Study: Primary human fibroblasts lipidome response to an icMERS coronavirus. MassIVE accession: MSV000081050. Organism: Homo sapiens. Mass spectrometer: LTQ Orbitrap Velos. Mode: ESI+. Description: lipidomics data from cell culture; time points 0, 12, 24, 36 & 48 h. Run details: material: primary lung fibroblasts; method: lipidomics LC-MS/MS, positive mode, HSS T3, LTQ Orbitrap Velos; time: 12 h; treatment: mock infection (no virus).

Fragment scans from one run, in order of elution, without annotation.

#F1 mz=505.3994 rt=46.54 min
mz = np.array([389.460, 393.448, 460.013, 460.688, 461.436, 469.523, 486.719, 487.446, 488.507, 497.028])
rel = np.array([1610, 1193, 1515, 2367, 1372, 1676, 1440, 10000, 2825, 2440])

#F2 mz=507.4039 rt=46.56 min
mz = np.array([241.120, 253.197, 271.117, 395.129, 405.391, 461.553, 462.467, 489.666, 490.547, 495.520])
rel = np.array([450, 685, 441, 333, 333, 1715, 10000, 5229, 1085, 471])

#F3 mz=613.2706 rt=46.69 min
mz = np.array([221.174, 239.247, 340.023, 593.767, 594.920, 596.222])
rel = np.array([256, 4985, 2747, 205, 735, 10000])

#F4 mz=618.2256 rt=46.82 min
mz = np.array([336.021, 412.336, 477.532, 558.750, 559.656, 562.482, 589.888, 599.642, 600.622, 601.430])
rel = np.array([1635, 1170, 1542, 2961, 1718, 1874, 1371, 10000, 7310, 3184])

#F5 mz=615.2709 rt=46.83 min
mz = np.array([239.216, 240.276, 241.272, 340.126, 341.101, 342.080, 541.487, 596.730, 597.609, 598.324])
rel = np.array([3872, 1014, 1075, 692, 522, 1687, 269, 691, 2484, 10000])

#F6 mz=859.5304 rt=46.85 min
mz = np.array([282.945, 413.318, 469.416, 577.574, 599.553, 617.659])
rel = np.array([10000, 297, 555, 4304, 3679, 503])

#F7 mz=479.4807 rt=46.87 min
mz = np.array([109.010, 111.076, 123.048, 125.010, 137.117, 151.059, 165.189, 179.140, 193.147, 461.521])
rel = np.array([4934, 5176, 4983, 4224, 3928, 6919, 2241, 3389, 5288, 10000])

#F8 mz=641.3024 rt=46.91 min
mz = np.array([227.217, 363.009, 495.665, 500.686, 517.589, 585.657, 596.628, 622.835, 623.619, 624.722])
rel = np.array([1136, 1013, 2800, 1342, 10000, 928, 1155, 1487, 4358, 1813])

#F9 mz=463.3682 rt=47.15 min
mz = np.array([99.025, 141.114, 142.082, 290.202, 291.139, 305.195, 308.237, 323.196, 445.483, 446.377])
rel = np.array([4863, 6929, 5879, 4734, 5713, 6099, 6182, 4863, 10000, 5918])

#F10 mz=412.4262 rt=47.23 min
mz = np.array([123.058, 170.953, 301.140, 338.263, 342.299, 352.382, 377.435, 394.420, 395.449, 403.797])
rel = np.array([1249, 1124, 7017, 958, 941, 3486, 7725, 10000, 9771, 1252])

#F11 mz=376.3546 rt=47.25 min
mz = np.array([97.006, 134.002, 208.224, 217.180, 259.267, 287.156, 341.294, 358.398, 359.360, 360.107])
rel = np.array([2321, 2484, 2415, 2949, 2510, 2700, 10000, 4822, 4775, 3882])

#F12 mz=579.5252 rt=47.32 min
mz = np.array([237.290, 238.253, 239.281, 240.279, 265.252, 266.273, 267.315, 505.577, 519.585, 561.592])
rel = np.array([4959, 3123, 6530, 5764, 9288, 10000, 5512, 3558, 2616, 4855])

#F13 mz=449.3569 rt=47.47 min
mz = np.array([85.036, 98.986, 141.005, 142.054, 289.197, 290.153, 291.212, 308.247, 309.248, 431.451])
rel = np.array([2128, 2096, 6387, 5498, 5479, 10000, 9458, 2764, 2722, 4644])

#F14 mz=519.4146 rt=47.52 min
mz = np.array([233.105, 325.246, 361.315, 431.521, 459.536, 463.488, 483.452, 501.531, 502.585, 510.806])
rel = np.array([756, 766, 1198, 701, 1868, 820, 2155, 10000, 1680, 1044])

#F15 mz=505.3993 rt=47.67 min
mz = np.array([401.720, 443.317, 445.486, 447.457, 448.263, 449.376, 460.533, 487.471, 488.589, 496.776])
rel = np.array([835, 1591, 2947, 2247, 1580, 3171, 1409, 10000, 3711, 2087])

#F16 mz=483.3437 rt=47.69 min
mz = np.array([171.086, 327.295, 329.233, 330.289, 343.343, 344.295, 464.729, 465.491, 466.413, 474.966])
rel = np.array([1579, 1008, 9125, 943, 6645, 1427, 3343, 10000, 4845, 3589])

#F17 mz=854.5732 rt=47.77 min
mz = np.array([184.051, 409.048, 450.446, 476.354, 595.358, 767.660, 769.669, 795.678, 796.707, 836.924])
rel = np.array([4033, 614, 425, 425, 730, 10000, 536, 944, 474, 465])

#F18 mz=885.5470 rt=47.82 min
mz = np.array([265.119, 283.014, 441.331, 603.690, 625.648, 643.745, 800.787])
rel = np.array([308, 10000, 229, 4946, 6562, 833, 258])

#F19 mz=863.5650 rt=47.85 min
mz = np.array([581.442, 603.661, 657.555, 677.621, 678.666, 778.556, 789.344, 804.743, 805.702, 845.892])
rel = np.array([2524, 3726, 790, 933, 10000, 802, 724, 1885, 777, 1436])

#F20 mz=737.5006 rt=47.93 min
mz = np.array([125.000, 149.147, 184.073, 185.077, 483.723, 500.065, 552.505, 596.472, 695.834, 709.651])
rel = np.array([733, 551, 10000, 1351, 543, 519, 2625, 955, 530, 518])

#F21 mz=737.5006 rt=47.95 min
mz = np.array([183.991, 551.686, 552.609, 553.504, 595.696, 596.587, 639.758, 719.640])
rel = np.array([303, 1068, 10000, 218, 309, 1753, 210, 222])

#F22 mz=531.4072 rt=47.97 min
mz = np.array([111.039, 167.186, 185.144, 273.170, 291.167, 345.237, 475.431, 513.419])
rel = np.array([629, 339, 333, 4255, 2732, 10000, 251, 4104])

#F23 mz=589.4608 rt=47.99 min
mz = np.array([327.283, 341.406, 353.358, 487.484, 515.556, 531.396, 553.516, 559.508, 570.945, 571.660])
rel = np.array([1608, 1427, 1344, 1299, 1782, 9443, 1246, 1260, 2898, 10000])

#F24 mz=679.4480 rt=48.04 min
mz = np.array([183.998, 185.085, 551.405, 567.367, 607.464, 623.440])
rel = np.array([1251, 250, 340, 2228, 401, 10000])

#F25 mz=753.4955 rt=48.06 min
mz = np.array([184.046, 364.186, 655.632, 659.596, 690.524, 693.499, 694.638, 695.468, 735.790, 744.676])
rel = np.array([10000, 3467, 5156, 2318, 2395, 3193, 9331, 3372, 4661, 4141])

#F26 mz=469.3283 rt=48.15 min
mz = np.array([251.083, 329.214, 330.205, 395.407, 409.451, 433.421, 450.543, 451.491, 452.442, 460.703])
rel = np.array([1132, 10000, 668, 871, 1061, 1772, 2823, 6146, 7662, 1768])

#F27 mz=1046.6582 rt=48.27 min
mz = np.array([884.819, 885.785])
rel = np.array([10000, 2527])

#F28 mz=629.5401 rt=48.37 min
mz = np.array([203.162, 204.200, 269.257, 270.258, 341.388, 342.380, 343.359, 344.282, 396.415])
rel = np.array([285, 222, 462, 565, 6714, 10000, 4272, 245, 219])

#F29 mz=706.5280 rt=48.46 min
mz = np.array([184.006, 184.998, 186.043])
rel = np.array([10000, 2668, 1185])

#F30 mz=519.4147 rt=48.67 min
mz = np.array([179.032, 263.244, 357.355, 443.168, 459.562, 461.427, 474.472, 491.371, 501.498, 502.446])
rel = np.array([760, 727, 1245, 753, 1727, 775, 1702, 955, 10000, 1017])

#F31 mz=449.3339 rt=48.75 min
mz = np.array([85.048, 99.030, 100.110, 141.055, 142.138, 289.209, 290.256, 291.209, 308.223, 309.291])
rel = np.array([3250, 2064, 1782, 6367, 4839, 3960, 7598, 10000, 2524, 3608])

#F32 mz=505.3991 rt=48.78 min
mz = np.array([173.155, 319.392, 368.412, 447.486, 448.456, 459.442, 469.692, 470.501, 488.411, 497.110])
rel = np.array([868, 1242, 1106, 3879, 933, 1716, 1555, 854, 10000, 1456])

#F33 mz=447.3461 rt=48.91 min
mz = np.array([85.092, 99.025, 141.045, 148.986, 166.896, 289.164, 307.184, 429.388])
rel = np.array([2388, 1951, 8110, 1398, 216, 10000, 3879, 452])

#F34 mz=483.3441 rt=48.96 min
mz = np.array([216.140, 283.350, 329.257, 343.271, 425.434, 462.781, 465.489, 466.458, 474.868, 475.497])
rel = np.array([10000, 1358, 2354, 2995, 1383, 781, 8718, 5941, 4155, 1572])

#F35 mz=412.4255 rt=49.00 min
mz = np.array([155.039, 185.015, 189.060, 199.078, 286.286, 297.134, 300.347, 301.152, 352.147, 395.419])
rel = np.array([1097, 617, 579, 885, 635, 583, 6201, 10000, 1056, 3184])

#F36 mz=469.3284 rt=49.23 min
mz = np.array([253.244, 329.181, 330.280, 353.333, 379.301, 409.410, 423.462, 450.476, 451.505, 452.481])
rel = np.array([1068, 7959, 1001, 983, 751, 3828, 760, 3047, 8135, 10000])

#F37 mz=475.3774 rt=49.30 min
mz = np.array([123.079, 126.850, 149.023, 167.032, 225.117, 228.225, 363.170, 373.230, 419.234, 420.305])
rel = np.array([370, 272, 10000, 309, 250, 246, 811, 257, 8447, 242])

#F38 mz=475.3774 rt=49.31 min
mz = np.array([99.062, 141.026, 155.138, 289.110, 303.152, 307.218, 321.237, 335.229, 419.276, 457.526])
rel = np.array([3501, 4629, 3699, 4055, 5327, 7188, 4705, 4924, 10000, 3081])

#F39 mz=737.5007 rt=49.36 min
mz = np.array([146.981, 184.073, 299.143, 327.173, 345.184, 552.510, 554.490, 605.374, 639.439, 678.483])
rel = np.array([475, 3171, 669, 1159, 543, 414, 2737, 619, 10000, 732])

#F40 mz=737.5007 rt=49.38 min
mz = np.array([184.025, 453.325, 551.686, 552.575, 554.674, 639.536, 678.594, 679.645, 719.747])
rel = np.array([333, 329, 798, 6162, 457, 10000, 4690, 2385, 378])

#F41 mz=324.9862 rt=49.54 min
mz = np.array([116.950, 169.183, 206.194, 209.227, 227.142, 267.283, 269.310, 279.325, 281.206, 315.963])
rel = np.array([6313, 7383, 5425, 9819, 5020, 5903, 7808, 10000, 6201, 5596])

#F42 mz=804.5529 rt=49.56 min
mz = np.array([184.013, 619.736, 620.633, 621.646, 744.645, 745.572, 746.754, 786.825])
rel = np.array([10000, 209, 727, 423, 1584, 1733, 229, 240])

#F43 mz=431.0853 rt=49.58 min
mz = np.array([341.062, 342.059, 343.018, 359.015, 360.064, 361.015])
rel = np.array([2781, 5830, 10000, 841, 1598, 3059])

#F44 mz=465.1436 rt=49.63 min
mz = np.array([149.044, 151.041, 341.014, 342.018, 343.015, 344.015, 360.028, 361.025, 362.026, 432.087])
rel = np.array([1807, 848, 615, 2352, 3831, 10000, 2461, 4072, 8857, 4077])

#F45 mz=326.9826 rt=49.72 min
mz = np.array([310.962, 311.960, 326.984])
rel = np.array([110, 74, 10000])

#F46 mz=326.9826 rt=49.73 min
mz = np.array([133.039, 173.027, 175.034, 183.185, 250.943, 261.271, 267.081, 271.181, 284.239, 309.185])
rel = np.array([1012, 492, 441, 445, 10000, 638, 495, 1489, 543, 1259])

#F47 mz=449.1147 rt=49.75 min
mz = np.array([149.045, 149.062, 150.044, 151.041, 343.015, 344.015, 345.013, 361.026, 362.026, 363.023])
rel = np.array([3967, 1384, 1245, 4238, 4185, 2179, 10000, 4890, 2747, 9941])

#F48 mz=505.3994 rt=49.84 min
mz = np.array([266.289, 347.247, 427.762, 445.250, 460.423, 469.478, 487.448, 488.350, 489.119, 496.896])
rel = np.array([878, 743, 601, 1323, 641, 1193, 10000, 2009, 1011, 865])

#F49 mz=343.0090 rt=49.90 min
mz = np.array([84.093, 137.128, 168.217, 241.054, 243.178, 287.349, 313.085, 315.252, 327.012, 328.144])
rel = np.array([903, 1077, 1182, 1232, 1348, 825, 1287, 1066, 10000, 9463])

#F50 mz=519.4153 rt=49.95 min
mz = np.array([301.362, 433.527, 435.506, 445.328, 459.412, 461.491, 473.338, 483.571, 501.544, 510.708])
rel = np.array([885, 922, 704, 714, 924, 2527, 1409, 1040, 10000, 1099])

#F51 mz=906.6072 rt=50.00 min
mz = np.array([335.258, 629.767, 704.814, 718.707, 726.838, 844.034, 861.858, 887.938, 888.858, 889.465])
rel = np.array([3713, 2722, 4988, 3806, 3518, 3271, 3445, 3167, 10000, 5962])

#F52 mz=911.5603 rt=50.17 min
mz = np.array([282.964, 629.637, 651.627, 669.652])
rel = np.array([5342, 2749, 10000, 481])

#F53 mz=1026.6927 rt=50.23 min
mz = np.array([522.598, 540.551, 623.605, 702.695, 716.393, 864.688, 923.842, 939.694, 1008.656])
rel = np.array([2107, 10000, 205, 1666, 211, 2021, 253, 243, 253])

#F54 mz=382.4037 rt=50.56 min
mz = np.array([88.064, 222.215, 227.917, 302.198, 312.380, 322.172, 324.368, 346.249, 347.241, 364.350])
rel = np.array([1890, 589, 634, 660, 7725, 803, 861, 912, 872, 10000])

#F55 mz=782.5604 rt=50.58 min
mz = np.array([184.015, 185.027, 186.064, 262.118, 599.675, 628.640, 723.590])
rel = np.array([10000, 1866, 522, 280, 435, 401, 1934])

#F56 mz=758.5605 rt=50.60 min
mz = np.array([184.019, 185.018, 186.050, 281.099, 503.088, 604.749, 699.609, 740.929])
rel = np.array([10000, 2759, 1116, 393, 476, 670, 361, 218])

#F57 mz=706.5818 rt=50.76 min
mz = np.array([125.000, 184.073, 185.077, 186.077, 187.081])
rel = np.array([635, 10000, 2832, 2041, 250])

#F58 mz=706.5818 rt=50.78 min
mz = np.array([184.007, 184.995, 185.989, 187.000, 687.761, 688.762])
rel = np.array([10000, 4226, 2542, 372, 565, 1401])

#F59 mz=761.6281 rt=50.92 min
mz = np.array([184.028, 184.969, 502.506, 505.414, 576.742, 620.669, 702.625, 718.647, 743.815])
rel = np.array([10000, 2196, 279, 244, 882, 1141, 221, 1455, 371])

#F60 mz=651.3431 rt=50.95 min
mz = np.array([277.218, 293.916, 295.246, 321.976, 632.465, 634.238])
rel = np.array([1451, 223, 10000, 5659, 378, 9346])

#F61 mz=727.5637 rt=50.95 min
mz = np.array([146.982, 522.513, 542.490, 543.494, 544.497, 666.480, 667.486, 668.489, 727.564])
rel = np.array([1293, 225, 1505, 4717, 8833, 214, 3506, 10000, 1940])

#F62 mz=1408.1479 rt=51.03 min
mz = np.array([685.728, 686.798, 703.737, 704.746, 705.728, 717.728, 718.745, 886.747, 887.777, 888.785])
rel = np.array([230, 336, 8809, 10000, 1895, 341, 401, 5020, 7319, 1603])

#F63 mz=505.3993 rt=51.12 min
mz = np.array([151.121, 235.098, 375.313, 393.340, 444.716, 445.535, 449.513, 469.655, 487.542, 488.422])
rel = np.array([618, 666, 616, 796, 733, 781, 1245, 1077, 10000, 3118])

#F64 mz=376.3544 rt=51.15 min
mz = np.array([115.103, 122.924, 137.117, 292.219, 303.303, 317.306, 334.320, 357.725, 358.367, 359.279])
rel = np.array([2744, 2754, 2639, 3003, 1951, 2028, 1841, 2627, 10000, 9751])

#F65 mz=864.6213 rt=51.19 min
mz = np.array([236.064, 522.562, 540.615, 599.749, 679.657, 779.844, 804.995, 805.831, 806.715, 846.743])
rel = np.array([397, 824, 3069, 303, 10000, 707, 812, 872, 7407, 1103])

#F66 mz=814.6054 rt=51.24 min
mz = np.array([184.056, 627.667, 628.672, 629.645, 673.590, 755.774, 756.661])
rel = np.array([303, 556, 717, 10000, 1373, 310, 4106])

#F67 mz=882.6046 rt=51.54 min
mz = np.array([183.986, 570.518, 719.823, 755.913, 795.651, 822.702, 824.021, 824.641, 839.015, 865.958])
rel = np.array([10000, 1335, 716, 1029, 6206, 1578, 1798, 1031, 925, 792])

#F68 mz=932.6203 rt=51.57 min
mz = np.array([287.073, 469.386, 503.412, 655.959, 691.817, 770.468, 839.382, 872.725, 900.610, 914.564])
rel = np.array([10000, 3064, 1676, 3042, 1770, 2607, 1724, 4390, 2394, 1865])

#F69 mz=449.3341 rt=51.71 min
mz = np.array([85.067, 85.989, 141.040, 142.061, 289.081, 290.179, 291.230, 308.137, 309.187, 431.406])
rel = np.array([2795, 2391, 8809, 7734, 2876, 7788, 7412, 3059, 3965, 10000])

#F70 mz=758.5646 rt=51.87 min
mz = np.array([184.032, 185.029, 186.008, 520.482, 604.796, 682.766, 699.637, 700.687])
rel = np.array([10000, 2108, 1046, 403, 217, 2900, 524, 1732])

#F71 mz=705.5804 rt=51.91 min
mz = np.array([184.037, 185.028, 186.031, 686.777, 687.727])
rel = np.array([10000, 2690, 1167, 290, 1230])

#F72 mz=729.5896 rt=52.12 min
mz = np.array([183.955, 546.558, 588.629, 669.546, 670.556, 711.665])
rel = np.array([10000, 1037, 301, 839, 5708, 1169])

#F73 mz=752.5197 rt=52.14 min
mz = np.array([569.592, 611.610, 692.708, 693.578, 694.365])
rel = np.array([1781, 10000, 778, 6802, 288])

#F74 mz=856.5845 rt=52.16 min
mz = np.array([184.023, 474.462, 550.620, 570.647, 572.497, 673.751, 769.707, 796.720, 797.626, 838.993])
rel = np.array([10000, 254, 269, 304, 248, 1053, 4104, 1445, 2737, 323])

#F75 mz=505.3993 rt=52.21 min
mz = np.array([223.073, 405.464, 445.461, 447.489, 449.462, 463.466, 486.707, 487.544, 488.479, 497.253])
rel = np.array([660, 848, 925, 1235, 948, 952, 828, 10000, 2150, 2146])

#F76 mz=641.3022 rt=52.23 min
mz = np.array([249.163, 267.229, 340.022, 622.302, 624.218])
rel = np.array([783, 7603, 3743, 290, 10000])

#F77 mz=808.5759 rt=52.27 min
mz = np.array([184.018, 185.021, 186.036, 623.650, 625.678, 721.723, 726.916, 748.828, 749.675])
rel = np.array([10000, 2046, 457, 230, 365, 514, 214, 291, 1161])

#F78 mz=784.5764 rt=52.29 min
mz = np.array([184.027, 184.965, 186.072, 208.032, 262.119, 577.747, 599.667, 630.752, 643.722, 725.632])
rel = np.array([10000, 2065, 602, 599, 688, 414, 442, 380, 2046, 551])

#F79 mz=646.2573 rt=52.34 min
mz = np.array([270.307, 339.411, 534.429, 586.063, 586.863, 587.602, 588.754, 627.804, 628.756, 629.554])
rel = np.array([1006, 1421, 1070, 953, 1174, 1139, 919, 3467, 10000, 3181])

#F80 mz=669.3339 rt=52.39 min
mz = np.array([95.085, 109.101, 123.117, 146.982, 283.262, 311.295, 441.235, 523.472, 544.503, 545.453])
rel = np.array([270, 377, 267, 10000, 479, 343, 313, 3345, 1080, 1571])

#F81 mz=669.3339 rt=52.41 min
mz = np.array([283.323, 523.582, 544.649, 545.541, 650.844, 651.793, 652.575])
rel = np.array([230, 1393, 1650, 10000, 224, 258, 303])

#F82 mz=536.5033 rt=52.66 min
mz = np.array([281.140, 299.178, 385.386, 503.199, 504.207, 518.614, 519.269, 520.318, 527.975])
rel = np.array([1242, 457, 238, 2761, 350, 10000, 6089, 773, 219])

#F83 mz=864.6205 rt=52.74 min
mz = np.array([106.012, 184.073, 185.078, 207.998, 209.002, 330.165, 596.126, 657.579, 679.559, 736.596])
rel = np.array([570, 10000, 513, 2622, 570, 537, 514, 566, 2008, 509])

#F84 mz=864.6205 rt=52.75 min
mz = np.array([207.957, 651.723, 657.703, 679.646, 732.831, 733.657, 766.878, 782.811, 805.727, 806.750])
rel = np.array([281, 329, 371, 10000, 1100, 4729, 304, 243, 569, 2507])

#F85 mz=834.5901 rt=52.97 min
mz = np.array([184.039, 185.021, 186.023, 505.335, 627.805, 649.703, 747.646, 775.717])
rel = np.array([10000, 2576, 828, 475, 257, 999, 8872, 214])

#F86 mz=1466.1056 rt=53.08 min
mz = np.array([732.643, 733.670, 734.658, 746.728, 747.695, 748.758, 915.806, 916.807, 917.823, 1407.275])
rel = np.array([6333, 10000, 5527, 788, 1318, 539, 358, 729, 304, 696])

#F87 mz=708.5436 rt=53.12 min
mz = np.array([125.000, 184.073, 185.077, 186.077])
rel = np.array([269, 10000, 2502, 1052])

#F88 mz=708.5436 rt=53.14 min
mz = np.array([184.065, 185.048, 186.019])
rel = np.array([10000, 3040, 1041])

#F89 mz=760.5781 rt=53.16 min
mz = np.array([183.998, 185.001, 186.026, 376.279, 385.350, 575.723, 606.654, 742.683])
rel = np.array([10000, 1886, 640, 1420, 402, 249, 1111, 245])

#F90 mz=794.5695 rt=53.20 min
mz = np.array([184.020, 606.755, 607.786, 608.685, 609.622, 611.523, 651.675, 653.768, 734.709, 735.551])
rel = np.array([10000, 518, 2183, 1146, 3953, 1547, 630, 2646, 756, 1328])

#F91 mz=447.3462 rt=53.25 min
mz = np.array([85.078, 99.049, 141.072, 148.950, 287.779, 289.113, 307.185, 431.152])
rel = np.array([2432, 1932, 7817, 750, 203, 10000, 3777, 385])

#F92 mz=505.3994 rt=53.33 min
mz = np.array([123.118, 267.324, 282.102, 323.372, 445.499, 447.532, 473.704, 487.569, 488.439, 496.827])
rel = np.array([721, 1140, 840, 739, 1368, 1242, 708, 10000, 1929, 2488])

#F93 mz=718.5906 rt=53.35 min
mz = np.array([184.030, 184.996, 575.606, 576.694, 577.602, 699.709, 700.713])
rel = np.array([10000, 1031, 505, 837, 4578, 338, 932])

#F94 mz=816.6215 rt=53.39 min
mz = np.array([184.004, 629.736, 630.746, 631.662, 675.637, 718.608, 757.555, 758.760, 798.754])
rel = np.array([916, 531, 904, 10000, 8394, 695, 750, 1316, 356])

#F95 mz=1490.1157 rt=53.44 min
mz = np.array([732.638, 733.386, 746.664, 758.670, 772.681, 915.714, 941.695, 1431.135])
rel = np.array([8813, 308, 1304, 10000, 1404, 539, 448, 441])

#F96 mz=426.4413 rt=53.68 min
mz = np.array([102.102, 339.224, 368.706, 383.346, 384.252, 385.387, 391.466, 408.468, 409.469, 410.279])
rel = np.array([2164, 1677, 1395, 3037, 1392, 1320, 1343, 10000, 9385, 1825])

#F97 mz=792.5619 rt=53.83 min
mz = np.array([184.022, 605.673, 606.742, 607.686, 650.873, 651.665])
rel = np.array([435, 1407, 1876, 10000, 226, 1974])

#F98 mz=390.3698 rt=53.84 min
mz = np.array([132.123, 156.812, 187.167, 212.272, 293.344, 327.318, 331.220, 334.336, 341.405, 372.374])
rel = np.array([2325, 3291, 1100, 1626, 2556, 2639, 1521, 1781, 2163, 10000])

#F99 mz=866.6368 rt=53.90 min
mz = np.array([184.130, 680.825, 681.730, 683.486, 725.794, 781.757, 807.526, 808.826, 831.828, 848.941])
rel = np.array([519, 445, 9009, 1697, 719, 674, 575, 10000, 362, 511])

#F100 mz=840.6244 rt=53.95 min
mz = np.array([95.085, 105.070, 109.101, 131.085, 184.073, 203.180, 341.304, 354.299, 389.306, 655.565])
rel = np.array([765, 451, 475, 447, 8208, 599, 1030, 479, 449, 10000])
